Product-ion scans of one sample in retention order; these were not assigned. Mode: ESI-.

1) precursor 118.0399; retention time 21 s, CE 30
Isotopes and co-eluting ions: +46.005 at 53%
118.0397:100
100.9248:73
91.0290:49

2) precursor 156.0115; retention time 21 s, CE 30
156.0116:100
92.0493:39
129.0448:5
79.9798:2
107.9479:1
78.9722:1
139.9794:1

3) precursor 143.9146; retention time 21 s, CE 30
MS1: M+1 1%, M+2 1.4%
99.9246:100
143.9145:10

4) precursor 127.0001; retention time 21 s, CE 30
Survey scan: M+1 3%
97.2801:100

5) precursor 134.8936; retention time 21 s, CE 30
134.8935:100
99.9243:1
115.8825:1

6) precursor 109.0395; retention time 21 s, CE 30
109.0396:100
82.0284:27
94.0264:14
75.1969:13

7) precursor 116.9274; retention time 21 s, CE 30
116.9270:100
99.9246:24
90.0083:3

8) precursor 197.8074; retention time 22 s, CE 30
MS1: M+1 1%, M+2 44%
197.8074:100
162.8382:96
160.8413:36

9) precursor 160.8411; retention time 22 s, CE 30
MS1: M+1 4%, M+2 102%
160.8412:100
160.8731:1
160.8004:1
160.8664:1
160.8163:1

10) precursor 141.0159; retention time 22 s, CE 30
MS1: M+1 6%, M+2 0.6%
141.0196:100
96.9588:84
76.9340:26

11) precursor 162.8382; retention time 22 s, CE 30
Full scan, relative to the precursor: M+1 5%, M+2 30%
162.8390:100
116.9197:1

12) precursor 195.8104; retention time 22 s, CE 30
160.8413:100
195.8105:84
158.8457:2

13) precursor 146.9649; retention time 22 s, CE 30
110.6514:100
70.6080:97

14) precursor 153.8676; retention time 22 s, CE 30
153.8677:100
83.0490:4
127.0395:1

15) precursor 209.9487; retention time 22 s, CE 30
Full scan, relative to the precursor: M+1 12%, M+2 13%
209.9487:100
177.8594:11
141.0005:5
156.0116:1

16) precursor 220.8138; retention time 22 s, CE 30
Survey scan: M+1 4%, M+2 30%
162.8382:100
220.8141:10
160.8412:5
98.9478:5

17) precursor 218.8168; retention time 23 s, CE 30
160.8412:100
218.8169:8

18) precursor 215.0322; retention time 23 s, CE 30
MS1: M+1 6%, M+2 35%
215.0329:100
182.8590:41
149.1149:19
89.0233:14
170.1722:11
126.1620:10

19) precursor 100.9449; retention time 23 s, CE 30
100.9449:100
84.9499:7

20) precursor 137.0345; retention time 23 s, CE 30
93.0446:100
93.0343:17
99.9246:16
137.0330:13

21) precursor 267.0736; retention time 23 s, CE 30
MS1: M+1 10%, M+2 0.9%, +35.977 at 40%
135.0301:100
267.0736:79
223.1705:2

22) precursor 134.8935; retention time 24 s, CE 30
134.8936:100
92.0242:12
99.9248:1
98.9180:1

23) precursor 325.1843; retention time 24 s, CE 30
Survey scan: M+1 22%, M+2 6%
325.1844:100
267.0738:5
183.0112:3
135.0301:2
184.0196:1

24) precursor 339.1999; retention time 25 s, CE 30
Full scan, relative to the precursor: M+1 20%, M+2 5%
339.1998:100
177.0566:5
279.0883:3
219.0665:3
183.0127:3
249.0776:2
113.0229:1
217.8461:1
159.0455:1
163.1118:1

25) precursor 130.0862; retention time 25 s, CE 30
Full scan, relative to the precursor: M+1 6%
130.0863:100
128.0342:4
114.8575:1
128.0453:1

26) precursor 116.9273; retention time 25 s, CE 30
116.9256:100
99.9245:30
90.0080:6
73.0283:6

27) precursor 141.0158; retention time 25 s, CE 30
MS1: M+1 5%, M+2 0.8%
70.0390:100
80.9672:97
111.0164:89
92.9209:89
109.9171:79
119.0199:78
72.0737:77
93.9782:76
83.0162:75
79.9553:73

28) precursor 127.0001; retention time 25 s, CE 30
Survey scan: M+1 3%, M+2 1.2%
80.6031:100
83.1869:92
96.1072:87

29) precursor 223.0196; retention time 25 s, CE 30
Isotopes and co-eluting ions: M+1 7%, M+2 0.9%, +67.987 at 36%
141.0159:100

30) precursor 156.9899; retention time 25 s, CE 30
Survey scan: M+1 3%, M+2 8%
89.0232:100
113.9250:17
113.0959:12
114.9329:10
139.0756:9
98.9381:4
111.0804:4
97.0645:3
130.0400:3

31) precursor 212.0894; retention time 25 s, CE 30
148.1122:100
146.0965:44
92.0494:30
141.0005:29
136.0426:20
156.0118:19
130.0865:14
134.0269:6

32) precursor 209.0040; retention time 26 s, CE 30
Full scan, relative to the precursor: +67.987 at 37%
127.0002:100
141.0160:23

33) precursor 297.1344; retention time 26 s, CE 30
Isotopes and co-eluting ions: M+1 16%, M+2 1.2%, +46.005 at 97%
163.0603:100
101.0232:64
297.1345:34
71.0125:29
73.0282:23
85.0282:23
97.0283:10
113.0232:10
131.0340:8
115.0389:6

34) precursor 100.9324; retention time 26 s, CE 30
100.9324:100
83.9296:1

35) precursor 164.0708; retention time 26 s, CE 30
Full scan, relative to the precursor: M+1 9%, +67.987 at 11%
147.0442:100
164.0709:68
122.0349:23
72.0078:22
91.0540:2

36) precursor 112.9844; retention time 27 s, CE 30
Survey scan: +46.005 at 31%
85.0282:100
105.6960:57
89.9824:53
90.4111:52

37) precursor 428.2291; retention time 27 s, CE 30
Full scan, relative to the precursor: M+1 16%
130.0862:100
297.1349:2

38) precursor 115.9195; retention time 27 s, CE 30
115.9197:100
89.0132:36
99.9245:30
109.0331:7

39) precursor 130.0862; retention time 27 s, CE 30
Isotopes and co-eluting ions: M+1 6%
130.0863:100
78.7125:2
112.4194:2
80.0376:2

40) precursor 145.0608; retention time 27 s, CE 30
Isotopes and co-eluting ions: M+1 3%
145.0614:100
127.0498:60
128.0342:58
115.8571:44

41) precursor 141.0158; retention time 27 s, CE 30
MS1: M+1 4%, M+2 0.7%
72.1516:100
78.2803:97
106.8627:89

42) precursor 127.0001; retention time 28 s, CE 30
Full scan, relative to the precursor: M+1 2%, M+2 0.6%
95.8841:100
92.4223:79
123.5380:74

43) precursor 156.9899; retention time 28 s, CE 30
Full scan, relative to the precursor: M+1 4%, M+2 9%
113.9251:100
98.9380:40
89.0230:27
130.0401:11
114.9329:6
89.0129:5
116.0240:5
91.0287:4
93.0533:3
108.0316:3

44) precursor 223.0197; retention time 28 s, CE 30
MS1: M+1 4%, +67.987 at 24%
141.0159:100

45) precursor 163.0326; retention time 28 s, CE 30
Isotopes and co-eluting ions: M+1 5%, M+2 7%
163.0327:100
101.0233:5
131.0602:4
71.0125:1

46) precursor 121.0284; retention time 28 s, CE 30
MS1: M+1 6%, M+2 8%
121.0285:100
93.0334:23
106.9568:1

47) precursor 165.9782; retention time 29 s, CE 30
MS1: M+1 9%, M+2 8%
165.9782:100
134.0059:6
138.0550:1

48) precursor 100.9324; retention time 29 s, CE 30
100.9323:100
72.0891:1

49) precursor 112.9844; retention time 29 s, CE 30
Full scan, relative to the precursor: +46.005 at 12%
87.3221:100
85.7701:99
102.4717:96
82.9438:79

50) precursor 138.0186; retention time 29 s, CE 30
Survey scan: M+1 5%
138.0186:100
108.0204:33
134.2468:2
97.1068:1

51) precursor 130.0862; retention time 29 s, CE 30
130.0867:100
89.0134:25
92.2213:11
84.4607:11

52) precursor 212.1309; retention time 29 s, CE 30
148.1121:100
146.0965:54
141.0004:32
92.0493:31
156.0116:21
136.0426:20

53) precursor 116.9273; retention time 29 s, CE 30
116.9270:100
99.9245:25
90.0082:1

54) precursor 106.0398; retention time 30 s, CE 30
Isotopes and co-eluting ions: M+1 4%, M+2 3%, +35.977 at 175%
106.0399:100
79.0294:3

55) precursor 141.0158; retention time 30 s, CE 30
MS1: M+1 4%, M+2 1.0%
97.2662:100
95.1404:85
92.0815:80
74.1836:80
110.4677:77

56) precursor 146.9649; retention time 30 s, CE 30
96.4430:100
79.7526:94

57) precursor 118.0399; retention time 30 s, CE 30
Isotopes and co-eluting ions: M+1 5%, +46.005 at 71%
118.0401:100
91.0290:63
100.9249:61

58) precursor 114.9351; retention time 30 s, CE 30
114.9349:100
97.9301:4
82.0697:2

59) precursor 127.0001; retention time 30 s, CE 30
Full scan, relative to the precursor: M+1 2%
78.5822:100
81.2312:96

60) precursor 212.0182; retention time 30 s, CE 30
148.1122:100
146.0966:44
92.0493:37
141.0005:30
136.0427:25
156.0116:20
134.0268:7
212.0147:7

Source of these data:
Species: Homo sapiens
Mass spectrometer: Thermo Q Exactive HF hybrid Orbitrap
Preparation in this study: Cells extracted with methanol/MTBE; reversed-phase CSH C18 UHPLC with Q Exactive HF Orbitrap, positive and negative ESI; MS-DIAL processing.
Study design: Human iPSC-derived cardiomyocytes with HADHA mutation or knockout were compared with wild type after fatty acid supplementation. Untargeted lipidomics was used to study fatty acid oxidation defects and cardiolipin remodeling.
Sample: genotype: wild type; material: iPSC-derived cardiomyocytes; mass range: lowmz; time: 12 days; treatment: fatty acid supplementation; method: reversed phase C18, negative mode
Title: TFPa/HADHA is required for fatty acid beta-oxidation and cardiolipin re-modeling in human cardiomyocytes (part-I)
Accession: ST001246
